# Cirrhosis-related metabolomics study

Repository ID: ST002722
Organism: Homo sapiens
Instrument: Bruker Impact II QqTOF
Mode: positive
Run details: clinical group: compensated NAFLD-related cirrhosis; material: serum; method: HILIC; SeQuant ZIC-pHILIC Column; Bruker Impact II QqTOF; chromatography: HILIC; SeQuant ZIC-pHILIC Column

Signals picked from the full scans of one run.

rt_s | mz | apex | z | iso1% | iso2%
1834 | 282.100 | 5.5e2 | - | - | -
1835 | 109.077 | 4.6e2 | - | - | -
1835 | 115.070 | 4.1e2 | - | - | -
1836 | 91.055 | 7.2e2 | - | - | -
1839 | 314.271 | 5.4e2 | - | - | -
1839 | 325.274 | 4.3e2 | - | - | -
1839 | 758.568 | 5.9e2 | - | - | -
1839 | 298.281 | 4.9e2 | - | - | -
1840 | 696.923 | 7.0e2 | - | - | -
1841 | 331.283 | 9.3e2 | - | - | -
1841 | 241.217 | 6.5e2 | - | - | -
1841 | 347.195 | 4.0e2 | - | - | -
1841 | 199.170 | 4.0e2 | - | - | -
1843 | 136.062 | 6.1e2 | - | - | -
1843 | 340.038 | 6.0e2 | - | - | -
1843 | 200.165 | 5.9e2 | - | - | -
1843 | 210.087 | 5.5e2 | - | - | -
1843 | 300.252 | 5.2e2 | - | - | -
1843 | 391.286 | 4.6e2 | - | - | -
1845 | 123.056 | 6.0e2 | - | - | -
1846 | 147.113 | 6.8e2 | - | - | -
1846 | 628.375 | 6.1e2 | - | - | -
1848 | 314.266 | 5.5e2 | - | - | -
1848 | 345.206 | 5.4e2 | - | - | -
1848 | 153.066 | 5.0e2 | - | - | -
1849 | 281.247 | 5.5e2 | - | - | -
1849 | 152.082 | 5.4e2 | - | - | -
1849 | 286.237 | 5.3e2 | - | - | -
1850 | 416.216 | 9.1e2 | - | - | -
1850 | 123.056 | 7.8e2 | - | - | -
1850 | 128.083 | 6.3e2 | - | - | -
1850 | 113.060 | 6.3e2 | - | - | -
1850 | 682.489 | 5.1e2 | - | - | -
1850 | 199.170 | 4.7e2 | - | - | -
1850 | 110.061 | 4.4e2 | - | - | -
1851 | 364.047 | 5.6e2 | - | - | -
1851 | 108.045 | 4.4e2 | - | - | -
1853 | 168.074 | 6.5e2 | - | - | -
1853 | 339.327 | 6.0e2 | - | - | -
1853 | 420.335 | 5.7e2 | - | - | -
1853 | 119.088 | 5.4e2 | - | - | -
1853 | 300.257 | 5.2e2 | - | - | -
1854 | 130.065 | 5.4e2 | - | - | -
1854 | 267.232 | 4.1e2 | - | - | -
1854 | 315.231 | 8.6e2 | - | - | -
1855 | 172.135 | 7.4e2 | - | - | -
1855 | 723.938 | 6.8e2 | - | - | -
1855 | 388.255 | 5.8e2 | - | - | -
1855 | 163.134 | 4.7e2 | - | - | -
1857 | 216.123 | 5.8e2 | - | - | -
1857 | 239.149 | 4.4e2 | - | - | -
1857 | 311.257 | 6.2e2 | - | - | -
1859 | 433.242 | 7.6e2 | - | - | -
1859 | 144.982 | 5.8e2 | - | - | -
1859 | 241.179 | 4.9e2 | - | - | -
1859 | 314.269 | 5.5e2 | - | - | -
1860 | 664.459 | 5.7e2 | - | - | -
1860 | 420.328 | 5.3e2 | - | - | -
1864 | 147.114 | 5.6e2 | - | - | -
1864 | 133.106 | 6.7e2 | - | - | -
1864 | 211.170 | 6.6e2 | - | - | -
1864 | 110.060 | 4.3e2 | - | - | -
1866 | 124.087 | 7.9e2 | - | - | -
1866 | 145.135 | 7.4e2 | - | - | -
1866 | 311.202 | 6.8e2 | - | - | -
1866 | 347.198 | 5.7e2 | - | - | -
1867 | 403.094 | 1.1e3 | - | - | -
1867 | 227.201 | 5.9e2 | - | - | -
1868 | 255.232 | 6.9e2 | - | - | -
1868 | 119.088 | 6.2e2 | - | - | -
1868 | 154.062 | 6.1e2 | - | - | -
1868 | 272.972 | 5.1e2 | - | - | -
1870 | 345.207 | 6.1e2 | - | - | -
1870 | 200.164 | 4.3e2 | - | - | -
1871 | 758.567 | 6.8e2 | - | - | -
1871 | 132.122 | 5.4e2 | - | - | -
1871 | 130.066 | 5.3e2 | - | - | -
1871 | 73.065 | 4.2e2 | - | - | -
1871 | 500.969 | 3.7e2 | - | - | -
1873 | 171.103 | 5.5e2 | - | - | -
1873 | 251.991 | 5.3e2 | - | - | -
1875 | 420.331 | 6.9e2 | - | - | -
1875 | 163.133 | 5.7e2 | - | - | -
1875 | 628.375 | 5.1e2 | - | - | -
1875 | 279.231 | 3.9e2 | - | - | -
1877 | 213.148 | 6.4e2 | - | - | -
1877 | 283.226 | 7.4e2 | - | - | -
1877 | 91.054 | 6.5e2 | - | - | -
1878 | 115.072 | 5.8e2 | - | - | -
1878 | 130.065 | 5.0e2 | - | - | -
1878 | 272.970 | 4.7e2 | - | - | -
1879 | 314.268 | 5.4e2 | - | - | -
1880 | 172.134 | 5.7e2 | - | - | -
1882 | 150.092 | 1.3e3 | - | - | -
1882 | 144.103 | 8.0e2 | - | - | -
1882 | 117.092 | 5.3e2 | - | - | -
1882 | 344.228 | 4.5e2 | - | - | -
1883 | 696.927 | 7.4e2 | - | - | -
1884 | 244.191 | 6.0e2 | - | - | -
1884 | 211.168 | 5.4e2 | - | - | -
